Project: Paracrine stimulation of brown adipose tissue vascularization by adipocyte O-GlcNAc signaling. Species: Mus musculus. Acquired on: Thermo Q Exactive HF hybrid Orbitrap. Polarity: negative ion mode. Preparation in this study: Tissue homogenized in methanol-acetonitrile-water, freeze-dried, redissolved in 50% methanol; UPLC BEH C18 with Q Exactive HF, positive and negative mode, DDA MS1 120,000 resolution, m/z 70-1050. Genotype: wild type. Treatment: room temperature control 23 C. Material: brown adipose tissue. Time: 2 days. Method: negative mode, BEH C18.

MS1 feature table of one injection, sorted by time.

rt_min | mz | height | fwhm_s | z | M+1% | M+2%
0.74 | 381.0083 | 5.7e4 | 6 | - | - | -
0.74 | 352.0059 | 5.6e4 | 4 | - | - | -
0.74 | 409.0143 | 5.6e4 | 7 | - | - | -
0.74 | 262.0904 | 5.2e4 | 9 | - | - | -
0.74 | 100.9647 | 5.1e4 | 5 | - | - | -
0.74 | 102.9603 | 4.6e4 | 5 | - | - | -
0.74 | 722.7805 | 4.5e4 | 4 | - | - | -
0.74 | 477.0015 | 4.3e4 | 5 | - | - | -
0.74 | 435.9673 | 4.1e4 | 3 | - | - | -
0.74 | 340.9306 | 3.8e4 | 3 | - | - | -
0.74 | 269.9993 | 3.7e4 | 3 | - | - | -
0.74 | 158.0599 | 3.5e4 | 2 | - | - | -
0.74 | 199.0700 | 3.2e4 | 5 | - | - | -
0.75 | 212.9209 | 2.9e5 | 6 | - | - | -
0.75 | 232.0049 | 2.7e5 | 6 | - | - | -
0.75 | 636.8202 | 2.3e5 | 5 | - | - | -
0.75 | 448.8307 | 2.2e5 | 5 | - | - | -
0.75 | 620.8466 | 1.7e5 | 5 | - | - | -
0.75 | 720.7826 | 1.4e5 | 4 | - | - | -
0.75 | 380.8435 | 1.3e5 | 5 | - | - | -
0.75 | 600.7794 | 1.3e5 | 5 | - | - | -
0.75 | 736.7564 | 1.0e5 | 4 | - | - | -
0.75 | 532.7914 | 1.0e5 | 5 | - | - | -
0.75 | 518.8150 | 9.6e4 | 4 | - | - | -
0.75 | 393.0402 | 7.3e4 | 6 | - | - | -
0.75 | 804.7447 | 6.9e4 | 4 | - | - | -
0.75 | 654.7919 | 6.8e4 | 4 | - | - | -
0.75 | 788.7712 | 6.4e4 | 4 | - | - | -
0.75 | 688.8349 | 5.5e4 | 4 | - | - | -
0.75 | 752.7319 | 5.4e4 | 4 | - | - | -
0.75 | 448.9956 | 5.4e4 | 5 | - | - | -
0.75 | 670.7661 | 5.3e4 | 4 | - | - | -
0.75 | 341.0271 | 3.6e4 | 6 | - | - | -
0.75 | 534.7892 | 3.6e4 | 4 | - | - | -
0.75 | 836.6930 | 2.6e4 | 2 | - | - | -
0.75 | 70.2283 | 2.4e4 | 4 | - | - | -
0.75 | 538.8206 | 2.2e4 | 4 | - | - | -
0.76 | 668.7674 | 1.6e5 | 4 | - | - | -
0.76 | 286.0905 | 1.3e5 | 5 | - | - | -
0.76 | 298.8801 | 8.9e4 | 5 | - | - | -
0.76 | 684.7431 | 6.2e4 | 4 | - | - | -
0.76 | 302.0646 | 6.1e4 | 4 | - | - | -
0.76 | 450.8286 | 5.9e4 | 5 | - | - | -
0.76 | 602.7773 | 5.0e4 | 4 | - | - | -
0.76 | 220.9655 | 4.9e4 | 6 | - | - | -
0.76 | 320.9007 | 4.8e4 | 5 | - | - | -
0.76 | 304.9266 | 4.7e4 | 5 | - | - | -
0.76 | 214.9190 | 4.3e4 | 5 | - | - | -
0.76 | 738.7549 | 4.3e4 | 5 | - | - | -
0.76 | 404.8620 | 3.7e4 | 4 | - | - | -
0.76 | 461.0277 | 3.7e4 | 5 | - | - | -
0.76 | 470.8943 | 3.5e4 | 3 | - | - | -
0.76 | 370.0521 | 3.3e4 | 3 | - | - | -
0.76 | 388.8882 | 3.3e4 | 5 | - | - | -
0.76 | 451.9410 | 3.1e4 | 4 | - | - | -
0.76 | 872.7320 | 3.0e4 | 2 | - | - | -
0.76 | 472.8490 | 3.0e4 | 3 | - | - | -
0.76 | 456.8753 | 2.7e4 | 3 | - | - | -
0.77 | 309.0790 | 1.2e5 | 7 | - | - | -
0.77 | 325.0531 | 9.3e4 | 8 | - | - | -
0.77 | 236.9393 | 5.4e4 | 7 | - | - | -
0.77 | 377.0666 | 4.5e4 | 5 | - | - | -
0.77 | 242.9432 | 3.6e4 | 7 | - | - | -
0.77 | 252.9132 | 3.6e4 | 5 | - | - | -
0.77 | 336.8746 | 3.0e4 | 6 | - | - | -
0.78 | 257.0655 | 2.5e5 | 9 | 1 | 8 | 7
0.78 | 132.0860 | 3.4e4 | 13 | - | - | -
0.79 | 85.0295 | 1.3e4 | 26 | - | - | -
0.81 | 174.1015 | 4.0e4 | 13 | - | - | -
0.83 | 174.9561 | 2.7e5 | 7 | - | - | -
0.83 | 156.0780 | 6.0e4 | 16 | - | - | -
0.84 | 333.1640 | 3.0e4 | 4 | - | - | -
0.84 | 323.0284 | 1.2e4 | 8 | - | - | -
0.85 | 187.1200 | 1.6e4 | 9 | - | - | -
0.86 | 149.0471 | 4.8e4 | 3 | - | - | -
0.86 | 227.1036 | 3.1e4 | 7 | - | - | -
0.86 | 287.1043 | 1.8e4 | 3 | - | - | -
0.86 | 173.1090 | 1.7e4 | 7 | - | - | -
0.86 | 129.9758 | 1.7e4 | 7 | - | - | -
0.86 | 362.1906 | 1.6e4 | 6 | - | - | -
0.86 | 296.1350 | 1.5e4 | 3 | - | - | -
0.86 | 132.0666 | 1.4e4 | 8 | - | - | -
0.88 | 174.1078 | 1.5e5 | 6 | - | - | -
0.88 | 365.1362 | 7.5e4 | 4 | 1 | 10 | -
0.88 | 245.1140 | 5.8e4 | 6 | 1 | 10 | -
0.88 | 260.0571 | 3.7e4 | 3 | - | - | -
0.88 | 306.1168 | 2.4e4 | 5 | - | - | -
0.88 | 341.0998 | 2.2e4 | 5 | - | - | -
0.88 | 279.0807 | 1.6e4 | 4 | - | - | -
0.88 | 316.1309 | 1.6e4 | 3 | - | - | -
0.88 | 297.1488 | 1.5e4 | 3 | - | - | -
0.88 | 190.0320 | 1.4e4 | 7 | - | - | -
0.88 | 335.0507 | 1.3e4 | 3 | - | - | -
0.88 | 276.0310 | 1.2e4 | 3 | - | - | -
0.88 | 201.0378 | 1.2e4 | 4 | - | - | -
0.89 | 328.1070 | 6.8e4 | 3 | 1 | 14 | -
0.89 | 319.0767 | 3.4e4 | 3 | - | - | -
0.89 | 239.1148 | 3.2e4 | 8 | - | - | -
0.89 | 108.0204 | 3.1e4 | 3 | - | - | -
0.89 | 142.9987 | 2.6e4 | 10 | - | - | -
0.89 | 274.1769 | 2.3e4 | 7 | - | - | -
0.89 | 191.0733 | 1.8e4 | 5 | - | - | -
0.89 | 168.0667 | 1.5e4 | 4 | - | - | -
0.89 | 197.9632 | 1.5e4 | 5 | - | - | -
0.89 | 248.9951 | 1.4e4 | 3 | - | - | -
0.89 | 325.0950 | 1.3e4 | 3 | - | - | -
0.89 | 205.0352 | 1.3e4 | 8 | - | - | -
0.89 | 269.0874 | 1.2e4 | 4 | - | - | -
0.90 | 117.0558 | 1.6e5 | 5 | 1 | 4 | -
0.90 | 189.0576 | 5.5e4 | 5 | - | - | -
0.90 | 233.0212 | 3.9e4 | 4 | - | - | -
0.90 | 279.0890 | 2.2e4 | 3 | - | - | -
0.90 | 217.0887 | 2.0e4 | 3 | - | - | -
0.90 | 215.0328 | 1.8e4 | 6 | - | - | -
0.90 | 188.0612 | 1.4e4 | 5 | - | - | -
0.90 | 310.0964 | 1.4e4 | 4 | - | - | -
0.90 | 389.1676 | 1.3e4 | 3 | - | - | -
0.90 | 322.0593 | 1.2e4 | 6 | - | - | -
0.90 | 369.1335 | 1.2e4 | 3 | - | - | -
0.91 | 392.1131 | 1.6e5 | 3 | 1 | 12 | -
0.91 | 152.0232 | 1.1e5 | 3 | - | - | -
0.91 | 333.0938 | 7.9e4 | 3 | - | - | -
0.91 | 362.1203 | 1.4e4 | 3 | - | - | -
0.92 | 75.0087 | 2.8e5 | 9 | 1 | 2 | -
0.92 | 357.0550 | 2.5e5 | 5 | 1 | 10 | -
0.92 | 173.0092 | 1.2e5 | 11 | 1 | 8 | -
0.92 | 216.9391 | 1.3e4 | 5 | - | - | -
0.93 | 265.0187 | 1.4e5 | 4 | 1 | 6 | -
0.93 | 245.0300 | 4.3e4 | 9 | 1 | 11 | -
0.93 | 105.0193 | 4.3e4 | 11 | - | - | -
0.93 | 200.9653 | 2.4e4 | 8 | - | - | -
0.94 | 78.9590 | 5.2e4 | 17 | - | - | -
0.94 | 165.0404 | 1.5e4 | 21 | - | - | -
0.94 | 135.0359 | 1.3e4 | 9 | - | - | -
0.95 | 201.1357 | 1.1e5 | 9 | 1 | 9 | -
0.95 | 398.1317 | 1.4e4 | 9 | - | - | -
0.96 | 136.0346 | 1.6e5 | 3 | - | - | -
0.96 | 108.0204 | 9.0e4 | 5 | - | - | -
0.96 | 150.0397 | 6.0e4 | 10 | - | - | -
0.96 | 244.1664 | 2.8e4 | 8 | - | - | -
0.96 | 332.0960 | 2.6e4 | 8 | - | - | -
0.96 | 327.1784 | 1.5e4 | 5 | - | - | -
0.98 | 181.0700 | 2.9e5 | 4 | - | - | -
0.98 | 88.0404 | 8.7e4 | 26 | - | - | -
0.98 | 149.0473 | 6.8e4 | 7 | - | - | -
0.98 | 251.9775 | 2.2e4 | 11 | - | - | -
0.98 | 203.0496 | 1.4e4 | 5 | - | - | -
0.99 | 92.0254 | 1.1e5 | 3 | - | - | -
0.99 | 151.0215 | 7.0e4 | 8 | - | - | -
0.99 | 278.1243 | 4.2e4 | 4 | - | - | -
0.99 | 253.1303 | 3.3e4 | 5 | 1 | 16 | -
0.99 | 188.0929 | 2.7e4 | 5 | - | - | -
0.99 | 270.0650 | 2.4e4 | 4 | - | - | -
0.99 | 180.0613 | 2.0e4 | 6 | - | - | -
0.99 | 372.1064 | 1.6e4 | 8 | - | - | -
0.99 | 109.0408 | 1.6e4 | 13 | - | - | -
0.99 | 248.1137 | 1.2e4 | 5 | - | - | -
1.00 | 346.0557 | 1.6e5 | 4 | 1 | 8 | -
1.00 | 288.0834 | 5.7e4 | 3 | - | - | -
1.00 | 173.0932 | 2.9e4 | 4 | - | - | -
1.00 | 354.0819 | 1.8e4 | 6 | - | - | -
1.00 | 220.0087 | 1.5e4 | 8 | - | - | -
1.00 | 125.0245 | 1.1e4 | 16 | - | - | -
1.01 | 236.0035 | 8.5e4 | 10 | - | - | -
1.01 | 309.0463 | 4.0e4 | 6 | - | - | -
1.01 | 423.0295 | 3.9e4 | 3 | - | - | -
1.01 | 150.5146 | 2.9e4 | 6 | - | - | -
1.01 | 151.5405 | 2.6e4 | 6 | - | - | -
1.01 | 379.1006 | 2.5e4 | 5 | - | - | -
1.01 | 220.1074 | 2.0e4 | 8 | - | - | -
1.01 | 218.0970 | 1.7e4 | 6 | - | - | -
1.01 | 190.0180 | 1.6e4 | 4 | - | - | -
1.01 | 383.1223 | 1.6e4 | 3 | - | - | -
1.01 | 147.0666 | 1.4e4 | 8 | - | - | -
1.01 | 190.0721 | 1.2e4 | 5 | - | - | -
1.01 | 301.1879 | 1.2e4 | 4 | - | - | -
1.01 | 211.1088 | 1.2e4 | 15 | - | - | -
1.02 | 108.0204 | 1.8e5 | 3 | 1 | 6 | -
1.02 | 424.1359 | 1.6e5 | 4 | 1 | 21 | -
1.02 | 92.0254 | 1.6e5 | 3 | - | - | -
1.02 | 370.1367 | 1.4e5 | 6 | 1 | 13 | -
1.02 | 163.0401 | 4.5e4 | 5 | - | - | -
1.02 | 399.0963 | 2.1e4 | 3 | - | - | -
1.02 | 333.1203 | 2.0e4 | 3 | - | - | -
1.02 | 119.0503 | 2.0e4 | 5 | - | - | -
1.02 | 171.0080 | 1.9e4 | 5 | - | - | -
1.02 | 219.0808 | 1.7e4 | 4 | - | - | -
1.02 | 140.0103 | 1.6e4 | 5 | - | - | -
1.02 | 181.0639 | 1.4e4 | 5 | - | - | -
1.02 | 93.0346 | 1.4e4 | 9 | - | - | -
1.02 | 183.0159 | 1.3e4 | 5 | - | - | -
1.02 | 154.0144 | 1.3e4 | 6 | - | - | -
1.02 | 133.9919 | 1.3e4 | 6 | - | - | -
1.02 | 315.2035 | 1.2e4 | 4 | - | - | -
1.03 | 154.9986 | 2.0e5 | 6 | 1 | 8 | -
1.03 | 96.9696 | 1.9e5 | 10 | - | - | -
1.03 | 136.0283 | 1.2e5 | 4 | - | - | -
1.03 | 406.0905 | 2.7e4 | 8 | - | - | -
1.03 | 195.0510 | 1.5e4 | 19 | - | - | -
1.03 | 111.0088 | 1.4e4 | 34 | - | - | -
1.03 | 220.0648 | 1.3e4 | 9 | - | - | -
1.03 | 159.0299 | 1.2e4 | 45 | - | - | -
1.03 | 244.1300 | 1.2e4 | 5 | - | - | -
1.04 | 75.0087 | 2.1e5 | 6 | - | - | -
1.04 | 283.0681 | 1.5e5 | 3 | 1 | 11 | -
1.04 | 214.0218 | 1.5e5 | 6 | 1 | 7 | -
1.04 | 395.0954 | 1.4e5 | 9 | 1 | 15 | -
1.04 | 223.0757 | 9.3e4 | 4 | 1 | 7 | -
1.04 | 303.0593 | 6.8e4 | 5 | 1 | 12 | -
1.04 | 250.9511 | 5.5e4 | 5 | - | - | -
1.04 | 217.1193 | 4.0e4 | 6 | - | - | -
1.04 | 362.0774 | 2.2e4 | 4 | - | - | -
1.04 | 258.1456 | 1.9e4 | 6 | - | - | -
1.04 | 153.9908 | 1.3e4 | 6 | - | - | -
1.05 | 325.0414 | 2.2e5 | 6 | 1 | 10 | -
1.05 | 341.0153 | 1.1e5 | 6 | 1 | 10 | 8
1.05 | 310.0964 | 2.9e4 | 8 | - | - | -
1.05 | 100.9336 | 2.4e4 | 15 | - | - | -
1.05 | 375.1089 | 1.3e4 | 3 | - | - | -
1.05 | 441.0885 | 1.3e4 | 3 | - | - | -
1.06 | 144.0667 | 3.5e4 | 20 | - | - | -
1.06 | 270.9846 | 1.8e4 | 5 | - | - | -
1.06 | 280.9838 | 1.4e4 | 6 | - | - | -
1.07 | 208.9848 | 2.6e4 | 7 | - | - | -
1.07 | 150.0183 | 2.0e4 | 6 | - | - | -
1.08 | 111.0200 | 1.5e5 | 4 | - | - | -
1.09 | 280.0857 | 1.2e4 | 10 | - | - | -
1.10 | 176.0387 | 1.4e5 | 6 | 1 | 6 | 4
1.10 | 192.0336 | 6.8e4 | 11 | - | - | -
1.10 | 197.0316 | 3.4e4 | 8 | - | - | -
1.10 | 181.0507 | 2.5e4 | 7 | - | - | -
1.10 | 115.9208 | 1.5e4 | 23 | - | - | -
1.10 | 98.0247 | 1.2e4 | 21 | - | - | -
1.10 | 215.0098 | 1.2e4 | 44 | - | - | -
1.11 | 115.0401 | 6.7e4 | 5 | - | - | -
1.11 | 325.1074 | 4.4e4 | 13 | 1 | 27 | -
1.11 | 420.1080 | 2.2e4 | 5 | - | - | -
1.11 | 436.1024 | 1.6e4 | 4 | - | - | -
1.11 | 82.0298 | 1.4e4 | 6 | - | - | -
1.13 | 111.0200 | 2.6e5 | 6 | 1 | 5 | -
1.13 | 462.1724 | 1.8e5 | 5 | 1 | 17 | 3
1.13 | 200.0565 | 1.4e5 | 5 | 1 | 9 | -
1.13 | 110.0248 | 1.1e5 | 5 | - | - | -
1.13 | 374.1567 | 7.4e4 | 4 | 1 | 15 | -
1.13 | 198.0748 | 6.7e4 | 10 | - | - | -
1.13 | 368.0768 | 6.6e4 | 5 | 1 | 13 | -
1.13 | 121.0296 | 5.9e4 | 76 | 1 | 10 | -
1.13 | 152.0354 | 4.4e4 | 5 | - | - | -
1.13 | 244.0592 | 4.4e4 | 5 | - | - | -
1.13 | 341.0389 | 3.8e4 | 5 | - | - | -
1.13 | 140.0354 | 3.6e4 | 6 | - | - | -
1.13 | 327.0235 | 2.9e4 | 5 | - | - | -
1.13 | 94.0298 | 2.2e4 | 428 | - | - | -
1.13 | 307.0550 | 2.1e4 | 5 | - | - | -
1.13 | 151.0401 | 1.9e4 | 6 | - | - | -
1.13 | 487.1310 | 1.8e4 | 4 | - | - | -
1.13 | 511.1419 | 1.5e4 | 4 | - | - | -
1.13 | 333.0939 | 1.4e4 | 5 | - | - | -
1.13 | 164.9571 | 1.3e4 | 7 | - | - | -
1.13 | 342.1194 | 1.3e4 | 6 | - | - | -
1.13 | 260.0449 | 6.4e4 | 12 | - | - | -
1.13 | 454.1134 | 6.3e4 | 6 | 1 | 16 | -
1.13 | 165.0194 | 4.3e4 | 14 | 1 | 10 | -
1.13 | 131.0844 | 3.8e4 | 11 | - | - | -
1.13 | 311.0495 | 3.6e4 | 4 | - | - | -
1.13 | 333.0574 | 3.4e4 | 6 | 1 | 22 | -
1.13 | 76.5158 | 2.7e4 | 6 | - | - | -
1.13 | 242.8053 | 2.0e4 | 6 | - | - | -
1.13 | 218.0972 | 1.9e4 | 15 | - | - | -
1.13 | 280.0360 | 1.9e4 | 5 | - | - | -
1.13 | 115.0037 | 1.5e4 | 21 | - | - | -
1.13 | 70.2602 | 1.4e4 | 5 | - | - | -
1.13 | 269.0584 | 1.2e4 | 6 | - | - | -
1.13 | 220.0283 | 1.2e4 | 7 | - | - | -
1.13 | 129.6784 | 1.2e4 | 9 | - | - | -
1.15 | 116.9286 | 6.2e4 | 14 | - | - | -
1.15 | 231.1348 | 4.0e4 | 10 | 1 | 14 | -
1.16 | 279.0489 | 1.6e4 | 5 | - | - | -
1.16 | 245.0862 | 1.3e4 | 6 | - | - | -
1.18 | 218.0983 | 1.6e4 | 11 | - | - | -
1.19 | 146.9661 | 1.3e5 | 3 | - | - | -
1.19 | 134.1096 | 8.9e4 | 10 | - | - | -
1.21 | 191.0198 | 8.4e4 | 20 | 1 | 8 | -
1.22 | 126.0020 | 1.2e5 | 5 | 1 | 5 | 6
1.22 | 254.0798 | 3.1e4 | 12 | - | - | -
1.22 | 237.0879 | 2.5e4 | 6 | - | - | -
1.22 | 201.1245 | 1.9e4 | 14 | - | - | -
1.22 | 130.0960 | 1.6e4 | 9 | - | - | -
1.22 | 215.0328 | 1.3e4 | 5 | - | - | -
1.22 | 309.1124 | 1.3e4 | 12 | - | - | -
1.22 | 322.0770 | 1.2e4 | 7 | - | - | -
1.22 | 256.0769 | 1.2e4 | 14 | - | - | -
1.23 | 169.9918 | 7.5e4 | 5 | 1 | 7 | -
1.23 | 78.9590 | 2.8e4 | 6 | - | - | -
1.23 | 244.0996 | 1.8e4 | 12 | - | - | -
1.23 | 263.0437 | 1.7e4 | 11 | - | - | -
1.24 | 281.0987 | 1.4e5 | 13 | 1 | 8 | -
1.24 | 88.9880 | 1.1e5 | 15 | - | - | -
1.24 | 161.0457 | 9.1e4 | 27 | - | - | -
1.24 | 173.0820 | 2.8e4 | 7 | - | - | -
1.24 | 166.0510 | 2.2e4 | 24 | - | - | -
1.24 | 437.2137 | 2.2e4 | 11 | 1 | 26 | -
1.24 | 305.0470 | 1.2e4 | 8 | - | - | -
1.25 | 112.9857 | 1.4e5 | 17 | - | - | -
1.25 | 130.0917 | 2.2e4 | 5 | - | - | -
1.25 | 258.1821 | 1.3e4 | 19 | - | - | -
1.25 | 208.9849 | 1.3e4 | 13 | - | - | -
1.25 | 328.0325 | 1.2e4 | 9 | - | - | -
1.26 | 75.0087 | 2.7e5 | 15 | - | - | -
1.26 | 130.0908 | 3.6e4 | 7 | - | - | -
1.26 | 217.1193 | 1.8e4 | 10 | - | - | -
1.26 | 215.0649 | 1.2e4 | 7 | - | - | -
1.27 | 146.9661 | 2.5e5 | 27 | - | - | -
1.27 | 119.9470 | 2.4e4 | 30 | - | - | -
1.28 | 200.9653 | 1.7e4 | 36 | - | - | -
1.34 | 87.0087 | 3.7e4 | 35 | - | - | -
1.35 | 105.0193 | 4.0e4 | 17 | - | - | -
1.36 | 138.0562 | 1.5e4 | 20 | - | - | -
1.39 | 105.0193 | 4.7e4 | 6 | - | - | -
1.41 | 135.0313 | 2.7e4 | 3 | - | - | -
1.41 | 279.0983 | 2.4e4 | 7 | 1 | 16 | -
1.41 | 261.0878 | 1.2e4 | 6 | - | - | -
1.44 | 88.0404 | 3.7e4 | 3 | - | - | -
1.45 | 187.1088 | 4.4e4 | 17 | 1 | 9 | -
1.45 | 179.0561 | 1.6e4 | 11 | - | - | -
1.46 | 96.9696 | 8.8e4 | 2 | - | - | -
1.46 | 145.0507 | 1.6e4 | 5 | - | - | -
1.49 | 96.9696 | 8.6e4 | 3 | - | - | -
1.50 | 88.0404 | 3.8e4 | 43 | - | - | -
1.50 | 290.0627 | 1.6e4 | 10 | - | - | -
1.50 | 273.0725 | 1.4e4 | 12 | 1 | 20 | -
1.51 | 227.0673 | 2.9e4 | 10 | 1 | 13 | -
1.52 | 119.0363 | 2.7e4 | 10 | - | - | -
1.52 | 112.9857 | 9.0e4 | 7 | - | - | -
1.52 | 135.0313 | 2.6e4 | 6 | - | - | -
1.56 | 145.0507 | 1.5e4 | 4 | - | - | -
1.59 | 105.0193 | 5.5e4 | 43 | - | - | -
1.60 | 292.1399 | 8.0e4 | 24 | 1 | 14 | -
1.60 | 262.1294 | 1.4e4 | 23 | - | - | -
1.61 | 202.1085 | 3.8e4 | 23 | - | - | -
1.61 | 179.0561 | 1.6e4 | 5 | - | - | -
1.62 | 159.0107 | 1.1e4 | 57 | - | - | -
1.64 | 112.9857 | 7.7e4 | 4 | - | - | -
1.65 | 135.0313 | 2.8e4 | 4 | - | - | -
1.67 | 267.0644 | 1.3e4 | 7 | - | - | -
1.68 | 101.0244 | 9.7e4 | 17 | - | - | -
1.69 | 158.9787 | 6.7e4 | 29 | - | - | -
1.70 | 351.0348 | 1.5e4 | 14 | - | - | -
1.71 | 122.0248 | 1.1e5 | 14 | - | - | -
1.71 | 295.1588 | 1.7e4 | 14 | - | - | -
1.73 | 179.0561 | 1.6e4 | 8 | - | - | -
1.74 | 161.0457 | 8.4e4 | 13 | - | - | -
1.74 | 96.9696 | 7.2e4 | 5 | - | - | -
1.74 | 352.0510 | 3.7e4 | 14 | 1 | 17 | -
1.75 | 88.9880 | 1.6e5 | 28 | - | - | -
1.75 | 135.0314 | 5.6e4 | 9 | 1 | 6 | -
1.75 | 557.1370 | 2.8e4 | 7 | 1 | 21 | -
1.75 | 357.0687 | 2.3e4 | 9 | - | - | -
1.75 | 535.1536 | 9.4e4 | 6 | 1 | 23 | 4
1.75 | 355.1357 | 1.8e4 | 16 | - | - | -
1.75 | 325.0320 | 1.4e4 | 22 | - | - | -
1.76 | 303.0500 | 6.8e4 | 10 | 1 | 13 | 29
1.76 | 335.0608 | 5.5e4 | 17 | 1 | 14 | -
1.76 | 397.0313 | 5.0e4 | 16 | 1 | 14 | -
1.76 | 365.0502 | 4.8e4 | 10 | - | - | -
1.76 | 268.0706 | 4.2e4 | 9 | - | - | -
1.76 | 619.1085 | 2.0e4 | 7 | 1 | 21 | -
1.76 | 381.0538 | 1.5e4 | 12 | 1 | 17 | 15
1.80 | 145.0507 | 1.7e4 | 11 | - | - | -
1.80 | 465.0186 | 1.3e4 | 18 | - | - | -
1.81 | 130.9837 | 1.8e4 | 340 | - | - | -
1.82 | 179.0561 | 1.4e4 | 2 | - | - | -
1.84 | 158.9787 | 8.6e4 | 15 | 1 | 14 | -
1.86 | 112.9857 | 8.3e4 | 16 | - | - | -
1.88 | 306.9254 | 2.3e4 | 58 | 1 | 12 | -
1.88 | 129.9758 | 1.9e4 | 5 | - | - | -
1.88 | 179.0561 | 1.4e4 | 4 | - | - | -
1.89 | 116.0717 | 1.0e5 | 6 | - | - | -
1.89 | 282.0841 | 4.4e4 | 8 | 1 | 12 | -
1.90 | 75.0087 | 3.1e5 | 3 | - | - | -
1.90 | 146.9614 | 4.3e4 | 67 | - | - | -
1.90 | 145.0507 | 1.5e4 | 3 | - | - | -
1.92 | 190.0544 | 1.3e5 | 7 | 1 | 7 | 5
1.94 | 101.0244 | 8.4e4 | 4 | - | - | -
1.94 | 161.0457 | 8.0e4 | 6 | - | - | -
1.98 | 130.0874 | 2.5e5 | 60 | - | - | -
1.98 | 145.0507 | 1.5e4 | 5 | - | - | -
1.99 | 131.0714 | 5.6e4 | 9 | 1 | 11 | -
2.01 | 126.9051 | 1.5e5 | 65 | - | - | -
2.01 | 96.9696 | 5.9e4 | 18 | - | - | -
2.02 | 158.9787 | 7.8e4 | 39 | - | - | -
2.02 | 130.9923 | 5.7e4 | 14 | - | - | -
2.02 | 87.0087 | 3.5e4 | 16 | - | - | -
2.02 | 88.9880 | 1.4e5 | 9 | - | - | -
2.02 | 101.0244 | 9.2e4 | 5 | - | - | -
2.02 | 161.0457 | 7.8e4 | 8 | - | - | -
2.02 | 164.9273 | 2.0e4 | 30 | - | - | -
2.03 | 179.0561 | 1.4e4 | 9 | - | - | -
2.04 | 75.0087 | 3.1e5 | 3 | - | - | -
2.05 | 116.0717 | 1.0e5 | 11 | - | - | -
